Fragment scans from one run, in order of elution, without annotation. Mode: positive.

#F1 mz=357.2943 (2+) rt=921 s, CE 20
359.2166: 303
341.1876: 61
340.3518: 388
299.1960: 254
299.1579: 515
264.2664: 279
236.2334: 170
215.0011: 176
184.0698: 999
155.7841: 54
152.9914: 54
147.0375: 54
125.5403: 103
115.7199: 54
104.1059: 157
93.5544: 54
86.7947: 54
82.0647: 73
75.7983: 54
57.0710: 327
56.1405: 54
45.7672: 54

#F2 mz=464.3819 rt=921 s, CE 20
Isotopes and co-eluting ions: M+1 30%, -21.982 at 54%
464.3825: 999
451.3291: 23
445.2916: 57
421.2964: 10
405.0892: 53
360.6683: 10
347.2852: 10
346.3485: 10
327.1215: 37
321.2097: 47
318.0968: 10
316.1545: 34
292.1263: 27
273.0497: 10
243.8937: 10
243.2829: 10
218.0817: 31
208.8142: 10
154.0352: 10
149.9947: 33
77.8856: 10
40.0352: 10

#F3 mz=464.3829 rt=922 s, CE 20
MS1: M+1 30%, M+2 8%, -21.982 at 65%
464.3800: 999
420.0385: 110
412.3087: 21
411.2825: 89
405.0951: 66
405.0798: 110
393.8065: 21
392.2243: 46
387.2412: 68
387.0769: 155
345.1273: 100
217.1220: 73
196.9080: 80
185.1381: 25
170.0892: 21
141.0152: 75
60.0403: 21
47.9892: 21
45.9481: 21

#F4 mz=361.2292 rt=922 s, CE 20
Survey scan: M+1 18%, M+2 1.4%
361.2302: 999
348.8804: 31
299.1588: 62
290.9825: 31
279.2842: 165
279.2632: 31
268.9539: 31
256.9504: 31
185.0778: 130
158.9758: 182
156.0510: 31
58.9746: 31

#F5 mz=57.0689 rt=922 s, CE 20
43.2570: 999

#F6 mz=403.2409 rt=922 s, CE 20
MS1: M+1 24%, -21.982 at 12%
403.2416: 999
342.4052: 58
325.1004: 187
277.0811: 129
264.2653: 213
261.0252: 58
208.8142: 58
206.1338: 58
185.0584: 380
184.0701: 580
176.9878: 58
162.0088: 58
137.0695: 58
136.9057: 58
120.9446: 58
69.9364: 64
43.0575: 297
41.0378: 226

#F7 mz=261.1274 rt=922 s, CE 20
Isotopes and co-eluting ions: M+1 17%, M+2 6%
261.1289: 999
246.1055: 513
240.9010: 125
232.1247: 125
204.1348: 375
154.9417: 125
117.0765: 125
82.8947: 125

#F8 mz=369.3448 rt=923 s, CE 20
369.3470: 354
351.1591: 250
313.1712: 194
273.2023: 312
250.9641: 222
236.2352: 298
198.1405: 278
189.1612: 596
175.1465: 701
161.1298: 451
157.0983: 596
147.1137: 347
135.1136: 236
127.9731: 222
95.0836: 333
89.0580: 388
81.0648: 333
71.0852: 576
57.0698: 236
45.0583: 402
45.0335: 999
41.0370: 271

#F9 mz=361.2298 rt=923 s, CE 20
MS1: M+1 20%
361.2309: 999
337.1440: 37
322.8688: 37
321.2553: 154
313.1322: 37
309.0129: 37
301.0687: 191
261.2411: 37
253.7557: 37
250.8796: 37
226.9458: 150
224.1436: 212
207.8297: 37
204.0630: 37
165.0886: 150
148.9863: 92
83.0218: 154
67.0537: 154

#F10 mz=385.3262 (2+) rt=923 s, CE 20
387.2440: 198
387.1010: 250
350.3709: 309
325.2060: 419
266.2845: 220
264.2628: 404
184.0689: 999
125.3960: 66
124.9973: 382
109.0984: 367
100.8423: 66
88.3271: 66
88.0555: 66
86.0950: 345
78.8219: 66
72.0803: 397
67.0540: 411
60.0795: 441
57.0698: 301
45.8799: 66
43.0539: 353
41.0378: 419

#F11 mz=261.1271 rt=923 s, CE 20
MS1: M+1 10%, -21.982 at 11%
244.4905: 195
233.6429: 195
229.3552: 195
223.1002: 195
217.0336: 195
210.5621: 195
158.0565: 999
137.5797: 195
134.4015: 195
123.4674: 195
121.3892: 195
113.3047: 195
41.4386: 195

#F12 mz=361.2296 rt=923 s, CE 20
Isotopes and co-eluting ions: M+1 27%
361.2308: 999
347.8888: 30
323.2925: 30
284.3343: 30
258.9092: 30
224.0281: 139
209.7601: 30
205.1538: 136
168.0640: 113
127.9077: 30
125.0100: 43
124.9947: 189
105.0685: 139
86.9265: 30
83.0251: 246
61.9849: 226
45.9481: 30

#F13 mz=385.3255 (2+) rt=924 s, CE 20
368.3864: 111
367.3464: 101
264.2625: 273
252.1737: 101
236.2439: 168
236.2313: 292
184.0706: 999
124.9948: 57
110.8786: 29
109.0971: 120
84.3402: 178
84.0423: 143
80.9472: 108
76.4208: 29
74.7959: 29
60.0807: 130
58.6046: 29
56.0475: 212
55.0551: 124
49.6562: 29
48.8126: 29
46.0644: 187

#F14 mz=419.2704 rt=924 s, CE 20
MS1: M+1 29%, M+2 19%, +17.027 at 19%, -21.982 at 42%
419.2709: 999
389.1543: 17
347.1009: 58
336.1776: 74
322.1462: 37
275.1988: 78
236.9968: 51
233.8712: 17
222.0450: 17
207.7957: 17
184.0683: 87
171.1980: 17
170.9694: 58
155.0078: 80
109.8878: 17
105.9724: 17
67.0643: 17
43.0536: 78

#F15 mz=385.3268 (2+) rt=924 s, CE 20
432.5040: 385
369.3819: 899
368.3866: 757
350.3734: 471
264.2640: 814
262.2486: 528
184.0693: 999
168.0757: 699
143.5234: 128
142.5610: 128
126.4613: 128
124.9952: 785
102.0708: 128
100.9465: 128
81.1036: 300
75.0243: 457
60.0815: 699
57.0711: 585
56.5558: 128
53.0379: 728
49.1999: 128
44.0170: 128

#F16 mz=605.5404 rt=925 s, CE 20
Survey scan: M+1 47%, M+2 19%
605.5411: 839
472.2404: 999
445.9785: 120
357.0062: 120
350.8560: 120
282.3183: 120
264.2606: 546
252.9526: 133
248.0422: 120
238.7663: 120
226.8294: 546
184.0714: 666
166.0811: 733
164.9180: 453
150.9415: 120
147.8678: 120
130.0568: 120
108.0617: 120
101.0950: 120
90.9939: 120
69.8944: 120
57.0693: 959

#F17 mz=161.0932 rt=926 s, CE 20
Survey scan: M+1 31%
136.9205: 200
131.0478: 821
114.0924: 200
78.9140: 200
59.0410: 200
53.0367: 688
51.0220: 999

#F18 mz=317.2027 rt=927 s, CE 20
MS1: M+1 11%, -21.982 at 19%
317.2029: 999
275.9010: 96
269.8077: 96
263.9510: 96
262.1412: 234
246.1079: 510
221.0671: 96
216.0390: 96
182.1096: 96
171.0163: 521
167.8888: 96
138.0636: 213
130.0639: 563
109.9438: 96
79.9787: 96
75.0245: 584
43.0534: 383

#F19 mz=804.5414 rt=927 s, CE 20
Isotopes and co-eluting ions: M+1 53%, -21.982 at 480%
804.5375: 907
802.6722: 163
780.5337: 118
749.5363: 73
719.4435: 75
669.1390: 79
621.4764: 352
604.5327: 87
599.4933: 108
532.2337: 81
478.3229: 83
477.1926: 67
390.1414: 75
378.1184: 61
265.1394: 69
240.2378: 85
226.0659: 100
184.0913: 67
184.0708: 999
146.9792: 201
127.0024: 67
124.9974: 191

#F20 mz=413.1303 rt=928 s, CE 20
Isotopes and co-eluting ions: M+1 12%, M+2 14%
397.2885: 125
295.1447: 119
285.2736: 113
252.1514: 81
235.8705: 26
229.1915: 90
227.1254: 351
215.1738: 70
184.0704: 154
165.0868: 209
151.0029: 81
142.9362: 999
133.0835: 107
126.9142: 26
124.9987: 113
106.9844: 26
103.0513: 119
78.9922: 26
76.9493: 26
69.9969: 26
57.0687: 174
45.0132: 26

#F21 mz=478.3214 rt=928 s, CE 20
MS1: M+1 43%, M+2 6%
478.3201: 999
454.1744: 76
424.3182: 76
337.7012: 76
306.3002: 76
279.0112: 76
218.9180: 445
204.9980: 302
174.9425: 420
133.0166: 76
86.0962: 269
84.9218: 76

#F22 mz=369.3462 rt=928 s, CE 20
308.2119: 352
266.2692: 411
253.1898: 212
226.1817: 623
219.2059: 658
213.1682: 587
207.2074: 494
197.1512: 482
190.1556: 153
184.0686: 541
175.1422: 647
169.0982: 235
161.1293: 352
131.0826: 717
93.0684: 423
87.0435: 564
61.0385: 599
60.0822: 999
57.0784: 388
55.0529: 964
41.0380: 447
40.9612: 447

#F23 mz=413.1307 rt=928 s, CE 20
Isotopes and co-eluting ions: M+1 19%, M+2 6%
396.4367: 157
396.4128: 170
339.2773: 87
335.1505: 109
312.2670: 131
270.2390: 144
228.0483: 126
227.1251: 205
201.1632: 166
181.0003: 148
177.1116: 188
169.1205: 140
145.0995: 292
144.0922: 113
142.9361: 999
135.8302: 39
133.0822: 183
121.0626: 209
119.0148: 144
72.0446: 39
71.0874: 131
43.0534: 288

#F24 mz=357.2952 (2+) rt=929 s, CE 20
299.1574: 494
285.2922: 528
265.2606: 574
264.2631: 896
238.4034: 115
206.4227: 115
184.0705: 999
160.1926: 138
142.9666: 609
131.2821: 103
123.2091: 103
107.6243: 103
105.8689: 103
104.9877: 103
86.0948: 253
76.6848: 115
72.3544: 103
60.0794: 643
59.0688: 689
58.0631: 368
57.6174: 103
57.0799: 149

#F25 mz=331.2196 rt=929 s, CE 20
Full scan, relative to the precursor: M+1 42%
331.2166: 999
274.0141: 102
247.7477: 102
231.0340: 102
213.2711: 102
169.1024: 420
47.9935: 806

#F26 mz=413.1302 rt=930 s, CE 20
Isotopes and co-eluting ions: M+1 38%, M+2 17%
404.3366: 384
340.2657: 275
334.8392: 65
301.9148: 65
289.0980: 65
271.8330: 65
271.1491: 138
250.1731: 224
250.1394: 87
227.1236: 304
195.0931: 65
155.8214: 65
154.9981: 268
144.9316: 304
142.9359: 999
123.1145: 369
116.9572: 319
113.9598: 65
104.8718: 65
47.0509: 434
45.0327: 789

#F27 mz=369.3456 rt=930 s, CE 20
369.3478: 570
334.2784: 318
259.2283: 290
244.2081: 271
236.2322: 308
197.1284: 756
165.0922: 318
161.1320: 336
147.1122: 299
143.0792: 635
139.0716: 458
135.1150: 392
128.0587: 280
105.0682: 999
82.0594: 579
81.0677: 532
64.1075: 420
58.0654: 588
55.0543: 467
53.0368: 345
43.0529: 831
40.0252: 336

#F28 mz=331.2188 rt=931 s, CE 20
331.2186: 999
312.3150: 77
301.0688: 293
299.3640: 77
287.2119: 336
255.1949: 77
250.9394: 77
197.1489: 77
185.8892: 276
127.0501: 207
118.0614: 241
99.0807: 370
70.8966: 77
42.0344: 474

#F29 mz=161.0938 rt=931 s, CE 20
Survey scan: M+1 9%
156.0353: 237
152.3661: 237
124.6964: 237
122.4044: 237
115.4800: 237
103.0515: 999
94.7103: 237
93.3235: 237
75.1429: 237
72.2689: 237
51.0224: 841
46.5509: 237
40.7534: 237

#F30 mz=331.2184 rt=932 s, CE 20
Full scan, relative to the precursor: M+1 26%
331.2199: 999
279.2790: 80
264.0328: 80
260.2919: 80
255.9512: 80
200.8248: 80
178.0097: 80
172.8347: 80
165.1002: 80
135.9474: 80
104.9877: 80
71.0828: 125
59.0590: 473
50.0146: 80

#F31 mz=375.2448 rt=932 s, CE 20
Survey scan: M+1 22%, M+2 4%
375.2443: 999
367.2289: 12
359.8629: 12
317.0608: 46
308.6952: 12
296.1229: 137
264.2596: 67
230.0603: 12
220.8802: 12
165.8604: 12
163.1672: 12
155.7998: 12
152.9663: 44
144.9467: 12
144.0247: 12
105.0683: 75
94.8848: 12
86.8796: 12
70.0639: 84
61.0391: 39

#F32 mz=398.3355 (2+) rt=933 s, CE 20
401.3342: 117
389.2754: 138
380.3801: 186
262.2479: 186
250.2476: 149
224.0255: 125
184.0710: 999
165.1611: 122
124.9976: 202
121.0635: 130
105.1089: 154
86.0947: 276
71.0865: 191
67.0541: 130
61.0397: 178
59.0711: 191
57.0694: 290
56.0488: 138
53.0388: 167
45.0333: 284
43.0536: 361
41.0370: 154

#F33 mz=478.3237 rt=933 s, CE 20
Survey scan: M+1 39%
478.3215: 999
426.2896: 229
418.2413: 229
413.1234: 375
399.3513: 198
399.3143: 260
399.2929: 448
391.2309: 520
391.0168: 94
382.7534: 94
376.7289: 94
358.1710: 291
341.1964: 94
321.2050: 198
223.8474: 94
213.1592: 458
185.0735: 395
184.0727: 281
171.2144: 94
126.9939: 104
126.1610: 94
44.0485: 624

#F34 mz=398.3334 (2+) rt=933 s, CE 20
471.4384: 63
369.3882: 67
368.3769: 82
327.1101: 53
319.1877: 69
283.2781: 48
264.2645: 208
263.2511: 59
262.2506: 80
235.1133: 78
184.0710: 999
178.8976: 57
155.0830: 74
137.0528: 86
124.9987: 174
121.0609: 95
71.0847: 95
61.0393: 204
59.0701: 88
55.0534: 381
45.0320: 477
41.0384: 280

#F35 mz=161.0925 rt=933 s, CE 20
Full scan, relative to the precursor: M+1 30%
161.0954: 706
146.0826: 396
130.8790: 155
128.0566: 792
127.0542: 930
106.8901: 155
103.0515: 723
97.9964: 155
54.0417: 999
43.0533: 913

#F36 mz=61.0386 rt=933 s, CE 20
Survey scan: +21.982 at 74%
46.7012: 999
43.1269: 999

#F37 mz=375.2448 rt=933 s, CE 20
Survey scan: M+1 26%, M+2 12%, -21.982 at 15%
375.2452: 999
361.1036: 30
334.1636: 8
317.2318: 28
315.0501: 42
303.1370: 20
297.1267: 19
297.0926: 31
296.1212: 52
289.0666: 18
260.0232: 8
250.8846: 8
231.9766: 41
225.1284: 8
211.0311: 21
147.8525: 8
146.8756: 8
141.0300: 8
133.0659: 62
56.9632: 62
55.9337: 34

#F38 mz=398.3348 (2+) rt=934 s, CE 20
371.7629: 387
338.3392: 290
318.0999: 258
272.1540: 264
271.1576: 335
264.2655: 593
262.2630: 264
262.2484: 793
184.0712: 702
178.9778: 309
165.0880: 271
133.0836: 284
121.0635: 264
104.1072: 258
71.0847: 290
70.1136: 503
69.0679: 438
57.0685: 999
55.0532: 664
45.0328: 967
43.0534: 322
41.0399: 483

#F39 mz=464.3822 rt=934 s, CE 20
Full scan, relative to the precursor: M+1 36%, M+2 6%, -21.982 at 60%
464.3830: 999
441.8396: 38
420.9513: 13
406.4067: 13
403.0734: 34
364.3791: 13
354.1669: 13
342.7607: 83
332.2959: 13
293.2174: 13
252.7777: 16
245.9722: 13
214.9126: 47
164.9280: 54
161.8848: 13
156.0157: 13
136.9901: 61
110.0696: 73
87.0203: 13
84.9102: 13
60.9314: 13
55.0531: 87

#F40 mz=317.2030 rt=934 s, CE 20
317.2036: 549
262.1381: 433
149.1127: 766
101.8391: 150
90.2249: 150
87.1024: 150
80.0377: 150
75.0254: 699
71.5306: 150
67.9036: 150
64.0410: 150
57.8945: 150
46.9940: 999
42.5693: 150
40.9604: 882

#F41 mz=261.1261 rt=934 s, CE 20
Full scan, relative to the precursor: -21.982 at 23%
261.1266: 999
258.1612: 76
232.0918: 420
207.0691: 76
179.2028: 76
163.9229: 76
152.1644: 76
138.1702: 76
82.9949: 76
57.9579: 76

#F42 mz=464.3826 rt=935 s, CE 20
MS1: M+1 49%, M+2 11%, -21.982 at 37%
464.3816: 999
443.2914: 49
384.2138: 19
377.1868: 42
346.1824: 35
310.3043: 55
307.1641: 51
307.1012: 15
289.1722: 25
237.0477: 46
235.9575: 29
225.0407: 55
225.0110: 26
184.0686: 65
181.2241: 12
167.0632: 28
151.9962: 53
148.1584: 12
137.0509: 68
117.0667: 69
100.0861: 12
49.9413: 12

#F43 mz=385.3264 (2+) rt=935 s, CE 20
430.3065: 145
393.0292: 123
368.3829: 263
356.1895: 182
339.3784: 45
327.1132: 45
325.0982: 245
266.2717: 154
264.2627: 313
210.0452: 195
184.0709: 999
171.1543: 168
124.9971: 572
83.0837: 213
71.9699: 41
69.0390: 41
67.0524: 259
57.0690: 708
55.8652: 41
54.3833: 41
42.0347: 100
41.9399: 41

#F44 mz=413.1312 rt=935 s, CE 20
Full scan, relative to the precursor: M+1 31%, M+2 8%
374.1950: 30
368.7961: 169
362.0546: 30
353.9421: 30
339.2655: 115
317.0965: 101
271.1495: 118
251.8964: 30
250.0289: 30
236.8032: 30
234.7494: 30
227.1256: 192
209.7783: 30
145.0980: 91
142.9369: 999
136.1088: 30
128.0748: 30
116.0500: 128
87.0424: 74
71.9513: 175
47.9925: 30
47.0714: 30

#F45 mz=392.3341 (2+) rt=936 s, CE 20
465.3462: 83
394.3216: 372
356.3792: 180
340.3505: 57
287.6431: 215
265.2706: 118
264.2652: 824
262.2502: 254
236.1600: 210
187.3431: 39
185.0679: 110
184.0695: 999
124.9952: 175
82.0628: 276
81.0720: 193
69.0676: 272
57.0693: 688
55.0542: 215
49.4714: 39
47.7402: 39
43.0166: 131
41.0378: 145

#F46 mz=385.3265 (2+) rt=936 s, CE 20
385.3319: 703
368.2371: 210
283.2566: 345
264.2663: 999
264.2520: 542
236.2303: 641
201.1411: 567
184.0751: 765
124.9981: 481
114.0786: 542
111.1123: 604
107.4238: 111
93.8907: 111
86.0949: 321
80.8370: 111
75.7764: 111
73.0270: 629
61.0469: 370
60.2280: 111
55.6798: 111
47.1491: 111
40.6532: 111

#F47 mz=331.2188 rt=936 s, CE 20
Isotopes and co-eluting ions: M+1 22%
331.2197: 575
314.8980: 225
275.7652: 225
255.1195: 225
252.2357: 225
251.7367: 225
247.2285: 225
245.8835: 225
241.2689: 624
238.1590: 674
201.0432: 225
178.9504: 225
161.1657: 225
154.8439: 225
143.0004: 225
117.8533: 225
93.1171: 225
91.0328: 225
72.9117: 225
59.0686: 999

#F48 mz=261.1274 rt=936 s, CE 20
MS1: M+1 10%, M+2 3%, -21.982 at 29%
261.1263: 999
222.2699: 106
221.1419: 106
219.8024: 106
170.8648: 564
137.0571: 458
115.8722: 106
109.9406: 106
89.1117: 106
80.9470: 494
46.9152: 106
45.9577: 106
43.0187: 529

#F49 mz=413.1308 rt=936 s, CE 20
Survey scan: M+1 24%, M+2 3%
376.2684: 724
367.8254: 130
334.3069: 622
323.2395: 420
311.2547: 579
227.0190: 130
226.0208: 130
221.0784: 854
184.0724: 796
183.0989: 941
180.9557: 319
156.0510: 130
151.9783: 130
144.9391: 478
142.9368: 999
89.0571: 782
87.9553: 130

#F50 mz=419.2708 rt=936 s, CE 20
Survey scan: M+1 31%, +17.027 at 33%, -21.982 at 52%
419.2730: 999
388.3330: 159
358.1707: 108
323.1880: 196
293.1332: 118
267.2682: 260
263.2328: 44
262.2475: 155
251.1192: 88
225.0370: 98
210.9810: 47
192.0018: 125
169.0029: 108
155.0066: 149
101.9787: 34
100.0987: 30
83.0096: 145
71.0716: 132
64.9042: 30
59.9299: 91
55.0529: 226
49.0699: 30

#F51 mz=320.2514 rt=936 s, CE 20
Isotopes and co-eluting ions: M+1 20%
320.2539: 999
297.2737: 47
274.1129: 47
203.0449: 47
169.0659: 47
166.9594: 47
132.9151: 47
111.9403: 47
92.1007: 47
57.0690: 276

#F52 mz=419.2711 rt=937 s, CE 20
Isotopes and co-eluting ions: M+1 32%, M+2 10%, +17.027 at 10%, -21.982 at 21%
419.2703: 999
374.1160: 15
351.1734: 59
343.0478: 40
341.2683: 65
312.2924: 67
298.1252: 15
291.0142: 67
284.0645: 67
281.3369: 54
256.9554: 15
251.0285: 69
221.9537: 15
217.0500: 80
212.9178: 15
195.0479: 30
102.0295: 15
87.9229: 15
40.9612: 104

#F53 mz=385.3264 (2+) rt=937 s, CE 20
387.2442: 172
370.2679: 328
358.0285: 82
324.3282: 262
265.3050: 156
264.2674: 270
263.2542: 369
262.2487: 237
191.0786: 393
186.0740: 303
184.0701: 999
101.0574: 344
92.0388: 74
86.0959: 221
74.6274: 74
62.2240: 74
57.0685: 328
48.6085: 82
43.1950: 74
43.0538: 385
41.0380: 295
40.4630: 74

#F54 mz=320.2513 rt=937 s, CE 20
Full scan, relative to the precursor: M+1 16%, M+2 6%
320.2505: 999
272.9951: 75
270.0117: 75
223.9979: 75
202.2529: 75
190.9703: 75
182.9296: 291
116.0888: 75
66.0284: 75
43.0701: 75

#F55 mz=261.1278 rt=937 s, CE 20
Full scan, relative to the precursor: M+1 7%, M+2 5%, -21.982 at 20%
261.1260: 701
229.0916: 595
163.9390: 191
156.9161: 191
154.8967: 191
121.1279: 191
74.9357: 765
51.0256: 999
46.9855: 255

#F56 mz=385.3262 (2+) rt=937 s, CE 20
381.3710: 187
368.3805: 331
340.3495: 206
324.3533: 131
265.2701: 269
264.2626: 575
262.2502: 250
236.2307: 175
209.9123: 212
185.0655: 231
184.0703: 999
124.9969: 406
122.0945: 319
82.0641: 319
60.0442: 437
57.2030: 56
57.0693: 787
56.0464: 562
55.0538: 281
48.0164: 56
45.0314: 287
40.3033: 275

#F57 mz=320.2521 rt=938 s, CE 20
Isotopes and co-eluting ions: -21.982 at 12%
320.2530: 999
304.0816: 55
287.2011: 55
271.8537: 55
253.1752: 55
245.7874: 55
222.8702: 55
196.8753: 55
150.9879: 55
149.9680: 55
126.9567: 55
122.9475: 55
108.0519: 55
86.8664: 55
82.9863: 55

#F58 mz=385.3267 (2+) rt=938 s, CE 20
368.4049: 500
349.2234: 340
340.3519: 468
317.8978: 106
294.9672: 234
265.2724: 266
262.2494: 808
236.2332: 266
184.0712: 999
108.6261: 96
108.0502: 96
89.0583: 436
86.0948: 457
83.9858: 96
66.9666: 96
60.0792: 478
57.2672: 96
57.0724: 606
56.0487: 500
55.0542: 563
53.9391: 96
43.0537: 553

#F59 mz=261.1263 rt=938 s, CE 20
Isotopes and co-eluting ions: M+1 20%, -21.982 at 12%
261.1285: 999
223.4713: 77
171.1159: 359
162.3411: 77
117.4169: 77
102.5589: 77
100.3851: 77
81.1977: 77
78.6099: 77
73.1884: 77
66.7661: 77
63.5589: 77
52.2238: 77
50.2316: 77
49.7039: 77
41.6554: 77

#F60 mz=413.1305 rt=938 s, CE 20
395.2047: 276
376.2833: 407
353.2591: 266
345.0921: 141
343.2521: 231
326.0396: 50
278.2845: 181
247.2019: 251
246.7345: 45
207.9810: 130
207.0193: 45
205.9127: 45
199.1449: 216
185.0100: 151
171.0455: 266
158.9621: 236
150.1069: 236
142.9367: 999
95.9780: 45
74.0853: 45
51.0155: 45
43.0536: 281

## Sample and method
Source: Homo sapiens
MS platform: Bruker TIMS tof MS
Material: urine
Extract: untreated raw urine
Sample: chromatography: Reversed phase; Bruker Intensity Solo 1.8 C18-2 (2.1 × 100 mm 1.8 μm 90 Å); factor: Metabolite peak Area
Dataset: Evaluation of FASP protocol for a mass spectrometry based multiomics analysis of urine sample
